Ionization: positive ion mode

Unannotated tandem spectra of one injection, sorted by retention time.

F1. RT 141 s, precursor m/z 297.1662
strong (>30%): 297.1659
medium (5-30%): 119.0486 131.0561 137.0043 139.0694 140.0381 148.1110 149.0576 161.0883 177.1011 191.1053 197.1168 203.0719 235.1528 245.1210 272.0761 281.1024 295.1491

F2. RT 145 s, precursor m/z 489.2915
strong (>30%): 133.0872 177.1102 489.2930
medium (5-30%): 87.0460 89.0623 101.0611 145.0866 156.0121 189.1108 221.1364 233.1419 251.1271 283.1643 299.2072 309.1615 445.2657 453.2864 455.2491

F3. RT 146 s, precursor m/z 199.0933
strong (>30%): 199.0937
medium (5-30%): 81.0704 107.0796 120.0943 124.0374 130.0807 139.0710 140.0480 140.0721 151.0760 155.0727 157.0879 162.0974 165.0282 170.0286 171.9842

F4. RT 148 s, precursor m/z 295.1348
strong (>30%): 158.0735 211.0734 277.1214 295.1341
medium (5-30%): 107.0507 117.0770 128.0590 129.0680 131.0483 131.0913 159.0791 160.0922 170.0688 184.0936 267.1344 278.1307 279.1382 293.1270

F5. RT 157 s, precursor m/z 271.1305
strong (>30%): 271.1282
medium (5-30%): 145.0167 189.0442 207.0449 225.0639 249.1164 251.0738 252.0867 269.1726
weak (<5%): 125.1404 137.1007 163.0388 174.0704 195.0375 205.0891 208.0805 230.0725 233.0648

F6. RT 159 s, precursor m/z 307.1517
strong (>30%): 307.1534
medium (5-30%): 121.0647 134.9843 148.1308 172.8823 183.0744 204.0816 207.0586 227.1457 229.0927 233.0996 241.1687 260.1043 289.1415 305.1414
weak (<5%): 139.0724 180.0794 192.0713

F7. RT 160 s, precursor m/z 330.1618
strong (>30%): 330.1611
medium (5-30%): 151.0750 195.0786 237.0933 287.1278 308.1481 311.1252 313.1487
weak (<5%): 137.0574 165.0705 167.0656 189.0762 189.0935 207.0496 211.0736 227.1068 251.0830 255.0955

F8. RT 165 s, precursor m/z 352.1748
strong (>30%): 352.1737
medium (5-30%): 89.0591 330.1613
weak (<5%): 165.0888 207.0573 226.1194 233.0694 233.1032 247.0859 255.1189 263.0828 277.0962 277.1348 305.1602 307.1071 330.6622 333.2077 344.1939

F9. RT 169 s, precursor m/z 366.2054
strong (>30%): 89.0604 101.0605 133.0861 177.1103
medium (5-30%): 95.0517 137.0591 138.0600 144.0753 166.0896 172.0922 173.0811 203.1082 261.1314 305.1617 331.1692 349.1847 361.1795 366.2039

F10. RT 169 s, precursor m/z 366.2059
strong (>30%): 89.0606 133.0843 177.1032 361.1890 366.2030
medium (5-30%): 101.0570 137.0609 159.0815 172.0877 173.0723 188.1039 225.1245 247.1337 287.1445 305.1608 317.1580 349.1504 349.1763

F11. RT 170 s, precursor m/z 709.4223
strong (>30%): 133.0853 709.4250
medium (5-30%): 89.0611 101.0606 177.1118 178.1167 189.1119 195.1247 221.1400 233.1365 239.1489 265.1631 283.1733 337.1618 383.2247 393.1929 427.2580
weak (<5%): 215.1307

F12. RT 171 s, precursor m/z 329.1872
strong (>30%): 89.0601 133.0851 144.0782 165.0676 166.0889 211.0766 219.0808 237.0899 238.0929 241.0874 293.1167 311.1268 312.1356
medium (5-30%): 189.0695 209.0954 249.0915 250.1004 265.1203

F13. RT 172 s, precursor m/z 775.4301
strong (>30%): 775.4303
weak (<5%): 133.0839 754.4503 771.4780 772.4795 773.4852

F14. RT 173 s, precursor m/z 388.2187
strong (>30%): 89.0602 133.0854 349.1850
medium (5-30%): 87.0431 101.0607 166.0905 177.1105 194.1023 203.1077 225.1209 247.1376 261.1306 273.1286 305.1594 317.1582 327.1789 361.1837 388.2169

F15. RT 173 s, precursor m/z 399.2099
strong (>30%): 399.2094
medium (5-30%): 211.0948 396.7032 397.2050
weak (<5%): 89.0587 133.0867 156.0550 216.1166 217.0851 221.0532 308.1072 330.1114 361.1807 374.6913 388.2190 388.7214 393.2086 396.1998

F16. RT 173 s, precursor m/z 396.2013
strong (>30%): 396.2015
medium (5-30%): 89.0596 133.0843 211.0916
weak (<5%): 87.0462 134.0893 166.0899 187.0948 189.0423 203.1112 207.0526 277.1257 286.1348 361.1794 374.1900 374.6898 377.2265 388.2184

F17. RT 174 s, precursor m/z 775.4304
strong (>30%): 775.4291
weak (<5%): 89.0597 754.4546 771.4729 772.4958 773.4486

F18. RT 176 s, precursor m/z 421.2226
strong (>30%): 421.2229
medium (5-30%): 205.0858 217.0861 418.7155 419.2160
weak (<5%): 89.0598 133.0877 167.0680 173.0600 190.0617 235.0957 247.0928 265.1084 330.1106 393.2105 401.1592 410.2323 418.2132

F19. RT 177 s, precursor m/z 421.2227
strong (>30%): 421.2229
medium (5-30%): 89.0601 133.0845 205.0853 217.0874 418.7115
weak (<5%): 159.0800 161.0626 167.0681 173.0606 190.0636 235.0964 315.0819 393.2025 401.1545 410.2308 418.2171 419.2135

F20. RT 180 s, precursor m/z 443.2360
strong (>30%): 443.2350
medium (5-30%): 440.2279 440.7284
weak (<5%): 89.0595 133.0851 144.0768 247.1330 261.1322 305.1541 349.1811 393.2082 405.2072 418.7179 432.2451 432.7389 437.2372 441.2324 441.7284

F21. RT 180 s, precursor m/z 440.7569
strong (>30%): 89.0588 133.0860 177.1131 418.2122 432.2437 437.2381
medium (5-30%): 101.0587 225.1192 233.0658 269.1475 305.1571 331.1730 349.1830 393.2073 405.2143 418.7130 421.2537 432.7486

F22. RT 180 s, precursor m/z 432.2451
strong (>30%): 89.0604 133.0851 432.2453
medium (5-30%): 87.0458 101.0604 134.0888 144.0779 172.0901 177.1117 188.1014 225.1223 305.1581 349.1829 361.1840 393.2117 405.2070 421.2538 421.7584

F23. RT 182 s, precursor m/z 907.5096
strong (>30%): 907.5087
weak (<5%): 89.0610 903.5522 904.5621

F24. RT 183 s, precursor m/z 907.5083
strong (>30%): 907.5084
weak (<5%): 89.0606 133.0855 177.1113 903.5559 904.5610 905.5596

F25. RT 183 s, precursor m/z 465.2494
strong (>30%): 465.2495
medium (5-30%): 89.0594 133.0853 454.2591 462.2393 462.7425
weak (<5%): 177.1119 251.0772 269.1471 305.1562 393.2071 405.2061 437.2342 440.2274 440.7291 454.7608 463.2430 463.7463

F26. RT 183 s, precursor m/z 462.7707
strong (>30%): 89.0603 133.0853 177.1117 440.2269 454.2603 454.7570
medium (5-30%): 101.0604 207.0492 247.1326 251.0798 277.0965 313.1776 335.1854 393.2075 421.2574 437.2321 443.2693 461.2311

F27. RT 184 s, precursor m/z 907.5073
strong (>30%): 907.5076
weak (<5%): 90.0618 133.0851 151.0370 237.0834 499.1979 551.2250 610.2075 886.5324 887.5317 903.5593 904.5627 905.5701

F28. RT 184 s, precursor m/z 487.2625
strong (>30%): 487.2615
medium (5-30%): 89.0604 476.2711 484.2543 484.7545 485.2582
weak (<5%): 133.0863 177.1131 291.1613 305.1549 335.1853 349.1833 393.2070 437.2356 449.2340 462.7411 476.7738 485.7586

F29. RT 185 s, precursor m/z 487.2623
strong (>30%): 487.2621
medium (5-30%): 89.0595 476.2711 484.2538 484.7549
weak (<5%): 133.0852 177.1128 269.1471 349.1851 393.2094 405.2101 437.2363 449.2327 454.2584 476.7740 481.2620 485.2578 485.7574

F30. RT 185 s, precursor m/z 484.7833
strong (>30%): 89.0606 133.0854 177.1104 476.2724 476.7725
medium (5-30%): 207.0550 233.0690 247.1357 269.1490 305.1585 349.1845 361.1841 393.2100 437.2381 449.2350 462.2433 465.2803 481.2605

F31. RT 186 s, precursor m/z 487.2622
strong (>30%): 487.2623
medium (5-30%): 89.0598 133.0854 476.2704 484.2541 484.7573 485.2557
weak (<5%): 166.0899 177.1131 305.1612 313.1739 349.1830 393.2088 437.2388 462.2399 476.7784 481.2594 485.7603

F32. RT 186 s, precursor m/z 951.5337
strong (>30%): 951.5325
weak (<5%): 89.0586 133.0837 134.0850 177.1139 178.1158 291.1201 339.1351 423.1695 428.2877 429.1501 549.1680 641.8395 819.2579 930.5102 930.5582 947.5875 948.5794

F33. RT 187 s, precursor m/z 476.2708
strong (>30%): 89.0596 133.0854
medium (5-30%): 101.0619 166.0918 177.1121 188.1021 203.1070 221.1377 261.1310 305.1526 349.1808 393.2088 405.2057 437.2319 449.2388 465.2783 473.7971 476.2694

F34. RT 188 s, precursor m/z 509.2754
strong (>30%): 509.2748
medium (5-30%): 89.0603 133.0864 498.2845 506.2659 506.7679
weak (<5%): 177.1126 181.0479 269.1463 393.2095 437.2331 449.2329 481.2624 493.2555 498.7849 499.2836 507.2693 507.7713

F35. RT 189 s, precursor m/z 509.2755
strong (>30%): 509.2751
medium (5-30%): 89.0602 498.2859 498.7856 506.2660 506.7704 507.2700
weak (<5%): 133.0848 177.1111 221.1370 349.1805 393.2097 405.2147 437.2367 449.2340 481.2601 499.2846 507.7700

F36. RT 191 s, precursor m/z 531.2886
strong (>30%): 531.2878
medium (5-30%): 89.0601 520.2969 528.2808 528.7797 529.2795
weak (<5%): 133.0851 177.1121 313.1727 349.1868 393.2110 405.2089 437.2361 481.2598 520.7980 521.3036 525.2880 529.7831

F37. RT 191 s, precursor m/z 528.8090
strong (>30%): 89.0598 133.0871 520.3003 520.7981
medium (5-30%): 177.1137 207.0531 233.0704 251.0837 349.1867 393.2112 437.2367 449.2347 481.2619 506.2614 509.3055 517.8204 521.2982 525.2854

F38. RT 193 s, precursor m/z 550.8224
strong (>30%): 89.0595 133.0852 177.1124 481.2631 542.3110 542.8142
medium (5-30%): 188.1056 221.1371 291.1587 349.1787 393.2044 437.2347 493.2611 525.2884 528.2750 531.3163 543.3112 549.2551

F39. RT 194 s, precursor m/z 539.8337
strong (>30%): 89.0600 133.0865 177.1121
medium (5-30%): 87.0431 107.0668 225.1209 349.1826 393.2136 437.2354 449.2392 481.2577 493.2645 525.2897 531.3188 531.8231 537.2845 537.3262 538.2769

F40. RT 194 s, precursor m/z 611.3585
strong (>30%): 133.0852 611.3559
medium (5-30%): 87.0456 89.0605 177.1152 181.0501 283.1743 299.1478 327.2021 393.2083 548.3071 575.2983 576.3088 600.8439 608.3098 608.8270 609.3320 609.7152

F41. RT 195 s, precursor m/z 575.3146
strong (>30%): 575.3143
medium (5-30%): 564.3242 564.8250 572.3066 572.8079 573.3127
weak (<5%): 87.0444 89.0600 133.0839 177.1148 305.1557 393.2122 437.2337 481.2629 525.2916 537.2867 565.3305 573.8104

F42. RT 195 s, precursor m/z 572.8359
strong (>30%): 89.0593 133.0852 177.1110 564.3222 564.8304
medium (5-30%): 207.0542 233.0712 247.1377 349.1855 393.2090 437.2404 481.2595 525.2906 537.2885 553.8370 562.3572 565.3271 569.3156

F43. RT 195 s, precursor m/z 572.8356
strong (>30%): 89.0604 133.0851 564.3250 564.8241
medium (5-30%): 177.1128 251.0794 277.0909 357.2006 393.2062 437.2362 481.2638 537.2914 553.3290 561.8412 562.3512 562.8519 565.3277 569.3234

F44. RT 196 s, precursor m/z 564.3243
strong (>30%): 89.0604 133.0851 177.1139
medium (5-30%): 144.0804 166.0876 211.0603 221.1384 283.1803 357.6988 393.2048 405.2115 481.2618 493.2598 525.2888 553.3265 561.8467 562.3059 564.3224

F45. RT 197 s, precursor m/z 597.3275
strong (>30%): 597.3275
medium (5-30%): 133.0848 586.3372 586.8363 594.3197 594.8235 595.3417
weak (<5%): 89.0596 177.1110 393.2078 437.2397 481.2565 493.2623 525.2942 569.3135 587.3414 595.3286 595.8267

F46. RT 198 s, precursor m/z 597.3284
strong (>30%): 597.3285
medium (5-30%): 89.0592 133.0853 586.3390 586.8427 594.3162 594.8205 595.3497
weak (<5%): 134.0901 167.0680 177.1110 184.0738 221.1373 269.1462 437.2310 481.2630 525.2924 537.3063

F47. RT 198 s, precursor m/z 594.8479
strong (>30%): 89.0599 133.0854 177.1124 586.3383 586.8405 593.3157
medium (5-30%): 107.0712 131.0714 166.0915 214.1285 265.1625 283.1733 349.2040 415.2511 525.2858 526.2888 537.2803 564.3562

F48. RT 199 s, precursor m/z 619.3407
strong (>30%): 619.3407
medium (5-30%): 245.9368 247.9308 269.9365 287.9478 289.9425 331.9534 351.9595 393.9685 455.9864 475.9905 477.9882 540.0057 558.0181 608.3496 616.3330 616.8386 617.3425

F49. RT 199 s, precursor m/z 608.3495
strong (>30%): 89.0600 133.0852 177.1121 608.3516
medium (5-30%): 101.0592 178.1139 188.1050 225.1221 260.1421 269.1448 305.1525 437.2350 481.2629 525.2917 537.2884 569.3167 581.3128 606.3688

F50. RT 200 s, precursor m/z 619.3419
strong (>30%): 540.0060 619.3416
medium (5-30%): 245.9375 247.9294 267.9409 289.9445 311.9468 331.9506 351.9601 393.9698 413.9804 455.9875 475.9899 477.9880 558.0168 608.3522 616.3316 616.8374

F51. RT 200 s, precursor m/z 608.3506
strong (>30%): 89.0610 133.0859 177.1130 393.2096 608.3450
medium (5-30%): 90.0645 188.0981 221.1364 247.1340 313.1791 405.2193 481.2587 525.2834 597.8595 605.2810 605.3190 605.8739 606.3719

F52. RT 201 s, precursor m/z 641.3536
strong (>30%): 641.3546
medium (5-30%): 133.0845 630.3596 630.8648 638.3493 638.8716 639.3718
weak (<5%): 151.0419 181.0464 291.1651 313.0945 481.2593 537.2872 569.3179 581.3145 613.3431 627.3634 639.3014

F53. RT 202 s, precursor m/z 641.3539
strong (>30%): 641.3538
medium (5-30%): 133.0849 151.0386 630.3625 630.8622 638.3476 638.8699 639.3659
weak (<5%): 89.0583 152.0446 177.1144 295.0838 393.2108 437.2431 481.2609 569.3149 631.3752 639.8528

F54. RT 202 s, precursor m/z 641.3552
strong (>30%): 641.3536
medium (5-30%): 89.0603 133.0866 151.0397 177.1145 295.0776 313.0953 630.8561 638.3452 638.8542 639.3811
weak (<5%): 134.0880 184.0748 309.1878 393.2079 630.3541 631.3668 639.2626

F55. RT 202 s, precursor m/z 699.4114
strong (>30%): 697.2411 699.4108
medium (5-30%): 89.0614 178.1106 181.0476 221.1426 283.1709 327.2098 337.1432 349.1933 367.1985 417.1827 656.4346 696.2324 696.3645 696.8803 697.3441 697.3967

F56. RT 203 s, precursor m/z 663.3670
strong (>30%): 663.3664
medium (5-30%): 133.0884 181.0486 201.1132 652.3815 660.3593 660.8770 661.3921
weak (<5%): 89.0603 134.0935 393.2102 433.1516 437.2491 481.2622 569.3110 577.3248 626.3641 645.3591

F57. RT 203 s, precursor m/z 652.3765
strong (>30%): 89.0602 133.0848 177.1119 652.3676
medium (5-30%): 215.1295 221.1375 310.6966 313.1694 357.2025 466.1995 467.2623 481.2644 506.7212 525.2838 570.3164 613.3379 641.8832 650.3965

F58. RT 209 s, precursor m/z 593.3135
strong (>30%): 593.3157
weak (<5%): 115.0395 133.0498 173.0949 221.1170 267.0844 281.1401 283.1681 299.1670 305.1549 307.1676 349.1807 361.1737 455.6518 537.2634 547.3177 590.3576 591.3123

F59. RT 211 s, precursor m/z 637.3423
strong (>30%): 637.3400
medium (5-30%): 635.3251
weak (<5%): 133.0821 151.0387 155.0959 177.1199 259.0666 302.1295 347.1023 347.1725 368.2177 591.3376 603.3745 611.3218 634.3219 634.5709 635.2739 635.3724

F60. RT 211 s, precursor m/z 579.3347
strong (>30%): 579.3378
medium (5-30%): 133.0843 195.0955 419.2226 576.6393 576.9727 577.3151
weak (<5%): 144.0437 145.0847 177.1118 247.0904 265.1389 309.1667 316.1531 569.3421 576.2581 577.1860 577.3940

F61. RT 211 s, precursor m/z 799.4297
strong (>30%): 799.4290
medium (5-30%): 797.3757
weak (<5%): 125.1007 175.1135 195.1174 209.0825 339.1820 395.1292 399.1944 419.2480 481.1783 543.3210 572.7540 753.4490 795.4664 796.5029 797.1938 797.4222

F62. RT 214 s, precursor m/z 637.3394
strong (>30%): 637.3421
weak (<5%): 89.0601 111.0455 133.0876 265.1790 269.1570 307.1502 314.0996 324.1036 335.1815 351.2209 365.1908 633.2988 633.8630 634.2171 634.3595 635.3314 635.3787

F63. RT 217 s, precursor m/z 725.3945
strong (>30%): 725.3932
weak (<5%): 89.0596 184.0684 227.1257 230.9639 267.1210 325.7064 349.1927 387.1650 399.2575 412.1711 414.1373 434.7689 543.2797 544.2756 563.7525 722.3350 723.3735

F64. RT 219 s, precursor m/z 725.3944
strong (>30%): 725.3923
weak (<5%): 89.0563 133.1052 184.0725 312.1598 351.2137 369.1987 450.1589 537.2901 543.2788 714.3551 722.4179 723.3671 723.4462

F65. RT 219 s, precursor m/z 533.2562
strong (>30%): 533.2597
medium (5-30%): 363.1664 475.2435 530.8005 531.2791
weak (<5%): 133.0872 177.1143 221.1304 223.0913 225.1053 237.1478 265.1520 351.2164 353.0992 465.2532 486.2172 515.2509 530.3034

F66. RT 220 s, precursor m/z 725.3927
strong (>30%): 725.3936
weak (<5%): 133.0813 215.1269 216.1288 334.1761 344.1772 379.2108 393.2346 411.1013 415.1936 417.2107 511.2321 537.2890 554.2546 705.3859 722.3477 723.4286 723.4899

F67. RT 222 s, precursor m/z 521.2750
strong (>30%): 519.2758 521.2749
medium (5-30%): 89.0616 133.0886 201.1132 245.1380 291.1586 501.2822 518.2622 519.2151
weak (<5%): 115.0749 155.1106 165.0920 185.1148 188.1048 415.0725 435.2385 519.3304

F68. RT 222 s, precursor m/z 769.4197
strong (>30%): 769.4188
weak (<5%): 87.0426 133.0850 184.0715 215.1262 219.0218 255.0825 278.0996 354.2210 519.2731 581.3161 601.7196 765.3961 765.4609 766.3140 766.4828 767.2165 767.3973

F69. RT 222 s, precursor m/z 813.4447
strong (>30%): 813.4464
weak (<5%): 133.0860 163.0790 171.0993 215.1270 229.1040 295.1814 343.2149 435.2691 443.1604 465.2376 625.3432 792.4617 809.4879 810.5050 810.9565 811.1724 811.4365

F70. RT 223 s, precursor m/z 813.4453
strong (>30%): 813.4457
weak (<5%): 167.0690 215.1250 216.1286 259.1561 260.1617 305.0959 369.2592 431.1692 625.3307 626.3491 792.4708 809.4379 809.4997 810.4501 810.4938 811.4351 811.4918

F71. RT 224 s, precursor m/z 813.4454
strong (>30%): 813.4457
weak (<5%): 215.1258 365.2042 405.1472 625.3391 626.3387 809.3952 809.4948 810.4490 810.4947 811.4127 811.5043

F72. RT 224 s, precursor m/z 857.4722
strong (>30%): 857.4708
weak (<5%): 177.1051 178.1189 181.0471 215.1254 347.1803 413.2022 419.2336 435.2601 497.2334 669.3721 785.5627 853.4562 853.5138 854.5024 854.5502 855.2618 855.4437

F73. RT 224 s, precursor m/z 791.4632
strong (>30%): 215.1263 791.4622
medium (5-30%): 89.0573 125.0948 133.0853 177.1109 189.1144 199.1360 216.1320 239.1539 251.1473 260.1458 304.1817 391.2364 409.1827 435.2535 450.3199 773.4619

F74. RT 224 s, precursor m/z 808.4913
strong (>30%): 215.1283 808.4947
medium (5-30%): 89.0601 125.0939 133.0880 145.0865 259.1545 294.1498 303.1757 347.2047 407.2007 435.2417 449.2487 503.2684 788.4178 791.4569 792.4568 805.3839
